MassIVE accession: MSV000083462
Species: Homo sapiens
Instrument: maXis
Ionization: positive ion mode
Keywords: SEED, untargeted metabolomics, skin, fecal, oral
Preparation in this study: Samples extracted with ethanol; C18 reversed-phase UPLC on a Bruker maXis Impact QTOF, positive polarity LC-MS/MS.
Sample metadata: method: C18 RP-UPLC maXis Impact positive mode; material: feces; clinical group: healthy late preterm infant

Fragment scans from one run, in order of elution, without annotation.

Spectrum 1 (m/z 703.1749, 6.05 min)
strong (>30%): 407.064 409.062
medium (5-30%): 389.055 408.068 410.064
weak (<5%): 149.062 285.069 391.052

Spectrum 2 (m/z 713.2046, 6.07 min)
strong (>30%): 399.082 417.094
medium (5-30%): 149.062 337.112 371.086 389.097 400.084 418.096
weak (<5%): 267.059 285.069 401.092 407.061 619.235

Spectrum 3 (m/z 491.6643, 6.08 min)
strong (>30%): 105.036 149.062 334.103
medium (5-30%): 106.039 150.065 197.015 215.026 267.060 285.070 335.105 371.085 389.096 475.114 476.119

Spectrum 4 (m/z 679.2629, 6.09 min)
strong (>30%): 337.110 365.142
medium (5-30%): 338.112 366.145

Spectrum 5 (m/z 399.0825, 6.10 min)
strong (>30%): 149.061 179.005 197.016 215.026 355.223 373.233
medium (5-30%): 105.035 160.993 267.057 285.069 371.084 374.235 391.243 399.080

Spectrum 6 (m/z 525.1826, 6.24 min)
strong (>30%): 525.181
medium (5-30%): 149.062 215.024 371.083 373.231
weak (<5%): 267.059 285.168 389.095 391.094

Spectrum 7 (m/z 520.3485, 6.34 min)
strong (>30%): 184.076
medium (5-30%): 104.110 105.112 149.062 166.065 258.113 407.069 502.333 520.348

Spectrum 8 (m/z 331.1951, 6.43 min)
strong (>30%): 105.036 149.062
medium (5-30%): 150.065
weak (<5%): 215.026

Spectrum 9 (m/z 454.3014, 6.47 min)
strong (>30%): 313.279
medium (5-30%): 282.284 283.286 314.283
weak (<5%): 149.064 155.014

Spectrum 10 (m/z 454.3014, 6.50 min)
strong (>30%): 313.279
medium (5-30%): 155.015 282.286 283.288 314.282
weak (<5%): 109.103 215.025

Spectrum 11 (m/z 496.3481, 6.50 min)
strong (>30%): 184.076
medium (5-30%): 104.109 125.002 185.079 478.338 496.348
weak (<5%): 258.115 313.280

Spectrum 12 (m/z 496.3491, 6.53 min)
strong (>30%): 184.076
medium (5-30%): 104.109 125.001 185.079 313.277 496.348
weak (<5%): 86.099 258.114 478.336
